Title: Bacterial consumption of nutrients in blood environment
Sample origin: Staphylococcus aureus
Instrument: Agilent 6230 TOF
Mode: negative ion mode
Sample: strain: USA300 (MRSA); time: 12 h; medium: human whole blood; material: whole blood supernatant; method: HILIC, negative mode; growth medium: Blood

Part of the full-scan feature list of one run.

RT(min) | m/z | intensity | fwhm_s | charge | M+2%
22.17 | 522.832 | 8.9e3 | 105 | - | -
22.17 | 456.877 | 7.3e3 | 29 | - | -
22.19 | 454.859 | 6.9e3 | 11 | - | -
22.19 | 335.923 | 6.3e3 | 10 | - | -
22.21 | 452.857 | 7.8e3 | 67 | - | -
22.22 | 155.004 | 2.9e4 | 56 | - | -
22.22 | 462.849 | 8.6e3 | 98 | - | -
22.22 | 137.007 | 7.6e3 | 109 | - | -
22.22 | 205.960 | 7.6e3 | 137 | - | -
22.24 | 90.138 | 1.4e4 | 7 | - | -
22.24 | 250.962 | 9.7e3 | 64 | - | -
22.24 | 217.017 | 6.6e3 | 34 | - | -
22.26 | 209.969 | 1.8e4 | 8 | - | -
22.26 | 362.886 | 1.6e4 | 27 | - | -
22.26 | 492.840 | 5.9e3 | 22 | - | -
22.27 | 506.868 | 9.2e3 | 65 | - | -
22.27 | 582.840 | 7.2e3 | 37 | - | -
22.29 | 318.932 | 8.7e3 | 48 | - | -
22.29 | 322.922 | 7.2e3 | 83 | - | -
22.29 | 464.847 | 6.5e3 | 65 | - | -
22.31 | 544.837 | 6.8e3 | 36 | - | -
22.32 | 335.927 | 7.9e3 | 9 | - | -
22.34 | 90.134 | 1.5e4 | 7 | - | -
22.36 | 308.923 | 9.0e3 | 139 | - | -
22.36 | 362.933 | 8.7e3 | 12 | - | -
22.36 | 446.877 | 6.6e3 | 10 | - | -
22.37 | 209.956 | 1.8e4 | 4 | - | -
22.37 | 444.888 | 8.2e3 | 12 | - | -
22.37 | 474.885 | 7.6e3 | 8 | - | -
22.37 | 360.890 | 7.2e3 | 20 | - | -
22.39 | 1038.012 | 8.6e3 | 4 | - | -
22.39 | 1035.829 | 8.0e3 | 5 | - | -
22.39 | 284.944 | 7.5e3 | 18 | - | -
22.39 | 336.924 | 6.6e3 | 14 | - | -
22.39 | 294.946 | 6.5e3 | 11 | - | -
22.41 | 352.918 | 9.1e3 | 11 | - | -
22.41 | 534.855 | 7.8e3 | 10 | - | -
22.41 | 358.901 | 6.2e3 | 13 | - | -
22.42 | 422.856 | 6.8e3 | 25 | - | -
22.45 | 486.868 | 8.3e3 | 116 | - | -
22.45 | 290.999 | 6.0e3 | 22 | - | -
22.47 | 209.933 | 1.8e4 | 9 | - | -
22.49 | 276.924 | 8.4e3 | 76 | - | -
22.49 | 484.876 | 7.2e3 | 9 | - | -
22.49 | 544.831 | 6.2e3 | 11 | - | -
22.50 | 209.969 | 1.7e4 | 9 | - | -
22.50 | 396.912 | 8.2e3 | 81 | - | -
22.52 | 211.957 | 1.0e4 | 24 | - | -
22.52 | 352.912 | 9.2e3 | 11 | - | -
22.54 | 335.927 | 7.2e3 | 50 | - | -
22.55 | 294.897 | 8.5e3 | 20 | - | -
22.55 | 336.918 | 6.2e3 | 11 | - | -
22.57 | 1038.001 | 9.3e3 | 15 | - | -
22.57 | 322.926 | 7.3e3 | 6 | - | -
22.59 | 217.017 | 6.3e3 | 9 | - | -
22.59 | 206.961 | 6.1e3 | 10 | - | -
22.59 | 358.897 | 6.0e3 | 8 | - | -
22.60 | 252.932 | 6.5e3 | 20 | - | -
22.62 | 505.880 | 7.5e3 | 153 | - | -
22.62 | 582.841 | 6.3e3 | 6 | - | -
22.64 | 195.934 | 7.3e3 | 10 | - | -
22.64 | 534.860 | 6.3e3 | 8 | - | -
22.65 | 564.824 | 6.0e3 | 59 | - | -
22.67 | 466.873 | 7.5e3 | 55 | - | -
22.69 | 352.917 | 8.5e3 | 16 | - | -
22.69 | 422.854 | 6.3e3 | 10 | - | -
22.70 | 360.886 | 7.2e3 | 22 | - | -
22.72 | 195.938 | 8.5e3 | 24 | - | -
22.72 | 530.832 | 6.7e3 | 54 | - | -
22.72 | 237.951 | 6.0e3 | 19 | - | -
22.74 | 90.134 | 1.5e4 | 29 | - | -
22.74 | 444.890 | 8.4e3 | 18 | - | -
22.77 | 206.959 | 7.9e3 | 115 | - | -
22.77 | 436.878 | 7.2e3 | 16 | - | -
22.79 | 318.932 | 8.2e3 | 34 | - | -
22.79 | 532.833 | 7.3e3 | 74 | - | -
22.79 | 360.893 | 6.6e3 | 10 | - | -
22.79 | 600.809 | 5.8e3 | 17 | - | -
22.80 | 354.919 | 8.1e3 | 9 | - | -
22.80 | 446.875 | 6.9e3 | 55 | - | -
22.80 | 580.800 | 5.9e3 | 21 | - | -
22.80 | 336.923 | 5.9e3 | 11 | - | -
22.82 | 528.844 | 6.9e3 | 44 | - | -
22.82 | 222.949 | 5.9e3 | 27 | - | -
22.84 | 128.976 | 1.3e4 | 30 | - | -
22.84 | 490.872 | 8.0e3 | 7 | - | -
22.85 | 498.839 | 5.9e3 | 30 | - | -
22.87 | 289.941 | 9.5e3 | 27 | - | -
22.87 | 258.923 | 7.6e3 | 36 | - | -
22.87 | 358.903 | 6.2e3 | 15 | - | -
22.87 | 468.868 | 6.0e3 | 79 | - | -
22.89 | 276.927 | 7.8e3 | 28 | - | -
22.90 | 422.855 | 6.3e3 | 8 | - | -
22.92 | 550.865 | 1.2e4 | 122 | - | -
22.92 | 291.001 | 6.1e3 | 13 | - | -
22.94 | 290.935 | 1.2e4 | 78 | - | -
22.94 | 414.888 | 9.0e3 | 92 | - | -
22.94 | 294.946 | 7.3e3 | 33 | - | -
22.99 | 436.875 | 7.4e3 | 9 | - | -
23.00 | 464.846 | 6.8e3 | 30 | - | -
23.00 | 338.903 | 6.4e3 | 11 | - | -
23.00 | 544.834 | 6.3e3 | 48 | - | -
23.04 | 490.875 | 8.8e3 | 11 | - | -
23.04 | 454.863 | 7.1e3 | 47 | - | -
23.05 | 211.958 | 1.1e4 | 21 | - | -
23.07 | 354.924 | 8.7e3 | 27 | - | -
23.07 | 258.920 | 7.7e3 | 26 | - | -
23.09 | 351.929 | 9.2e3 | 394 | - | -
23.10 | 424.884 | 7.1e3 | 13 | - | -
23.10 | 460.865 | 6.9e3 | 47 | - | -
23.12 | 318.934 | 7.9e3 | 8 | - | -
23.14 | 362.886 | 1.7e4 | 59 | - | -
23.15 | 209.953 | 1.8e4 | 7 | - | -
23.15 | 196.948 | 9.7e3 | 24 | - | -
23.15 | 490.882 | 8.9e3 | 19 | - | -
23.17 | 362.882 | 1.7e4 | 31 | - | -
23.17 | 582.846 | 7.6e3 | 27 | - | -
23.17 | 505.873 | 6.4e3 | 12 | - | -
23.17 | 358.904 | 6.0e3 | 22 | - | -
23.19 | 209.969 | 1.7e4 | 24 | - | -
23.19 | 462.845 | 6.7e3 | 10 | - | -
23.19 | 400.895 | 5.9e3 | 21 | - | -
23.19 | 338.903 | 5.9e3 | 8 | - | -
23.20 | 128.976 | 1.4e4 | 20 | - | -
23.20 | 522.831 | 8.2e3 | 54 | - | -
23.20 | 959.997 | 7.2e3 | 309 | - | -
23.20 | 268.973 | 6.4e3 | 13 | - | -
23.20 | 159.059 | 6.0e3 | 72 | - | -
23.22 | 236.946 | 7.2e3 | 20 | - | -
23.22 | 450.854 | 5.9e3 | 25 | - | -
23.22 | 476.856 | 5.9e3 | 35 | - | -
23.24 | 484.870 | 6.6e3 | 16 | - | -
23.25 | 482.856 | 6.3e3 | 44 | - | -
23.25 | 424.893 | 5.9e3 | 7 | - | -
23.27 | 396.911 | 8.3e3 | 35 | - | -
23.27 | 252.928 | 6.2e3 | 14 | - | -
23.29 | 306.927 | 8.6e3 | 11 | - | -
23.29 | 360.886 | 6.7e3 | 18 | - | -
23.30 | 440.878 | 9.5e3 | 234 | - | -
23.30 | 582.849 | 7.4e3 | 12 | - | -
23.30 | 524.827 | 6.8e3 | 26 | - | -
23.32 | 490.875 | 8.8e3 | 9 | - | -
23.32 | 534.857 | 7.2e3 | 21 | - | -
23.32 | 436.875 | 7.2e3 | 13 | - | -
23.34 | 454.858 | 7.4e3 | 31 | - | -
23.34 | 446.874 | 6.4e3 | 17 | - | -
23.34 | 217.016 | 6.2e3 | 11 | - | -
23.35 | 456.881 | 7.7e3 | 30 | - | -
23.35 | 276.925 | 7.6e3 | 30 | - | -
23.37 | 1021.622 | 1.2e4 | 6 | - | -
23.39 | 460.862 | 8.0e3 | 11 | - | -
23.40 | 335.924 | 7.0e3 | 21 | - | -
23.40 | 462.850 | 6.8e3 | 14 | - | -
23.40 | 424.884 | 6.8e3 | 5 | - | -
23.42 | 530.826 | 7.1e3 | 32 | - | -
23.44 | 362.888 | 1.5e4 | 14 | - | -
23.44 | 374.911 | 7.9e3 | 15 | - | -
23.44 | 222.948 | 5.8e3 | 41 | - | -
23.45 | 209.933 | 2.0e4 | 24 | - | -
23.45 | 116.955 | 8.3e3 | 43 | - | -
23.45 | 322.922 | 7.3e3 | 65 | - | -
23.49 | 111.869 | 1.2e4 | 14 | - | -
23.49 | 211.957 | 1.2e4 | 29 | - | -
23.49 | 336.923 | 6.3e3 | 51 | - | -
23.50 | 236.950 | 8.9e3 | 20 | - | -
23.50 | 474.877 | 8.1e3 | 10 | - | -
23.52 | 294.897 | 8.0e3 | 13 | - | -
23.52 | 294.946 | 7.6e3 | 24 | - | -
23.52 | 252.932 | 6.6e3 | 20 | - | -
23.52 | 582.839 | 6.6e3 | 18 | - | -
23.54 | 446.876 | 6.6e3 | 25 | - | -
23.54 | 482.851 | 5.8e3 | 16 | - | -
23.55 | 289.941 | 9.7e3 | 51 | - | -
23.55 | 354.928 | 8.7e3 | 17 | - | -
23.55 | 460.867 | 7.2e3 | 18 | - | -
23.59 | 290.935 | 1.1e4 | 22 | - | -
23.59 | 152.982 | 9.3e3 | 75 | - | -
23.59 | 522.836 | 7.6e3 | 10 | - | -
23.59 | 436.880 | 7.1e3 | 24 | - | -
23.60 | 209.953 | 1.9e4 | 12 | - | -
23.60 | 444.887 | 8.9e3 | 38 | - | -
23.62 | 63.984 | 8.2e3 | 229 | - | -
23.62 | 335.928 | 8.0e3 | 16 | - | -
23.64 | 90.136 | 1.4e4 | 7 | - | -
23.65 | 468.868 | 6.1e3 | 22 | - | -
23.67 | 522.827 | 7.6e3 | 13 | - | -
23.67 | 116.955 | 6.7e3 | 12 | - | -
23.70 | 462.847 | 7.3e3 | 21 | - | -
23.70 | 236.950 | 7.1e3 | 14 | - | -
23.72 | 452.861 | 6.5e3 | 14 | - | -
23.74 | 1022.559 | 8.3e3 | 8 | - | -
23.74 | 252.937 | 6.9e3 | 10 | - | -
23.74 | 222.951 | 6.5e3 | 8 | - | -
23.75 | 209.968 | 1.8e4 | 13 | - | -
23.79 | 294.946 | 7.9e3 | 8 | - | -
23.85 | 195.934 | 6.9e3 | 9 | - | -
23.85 | 217.017 | 6.5e3 | 20 | - | -
23.89 | 290.995 | 6.5e3 | 7 | - | -
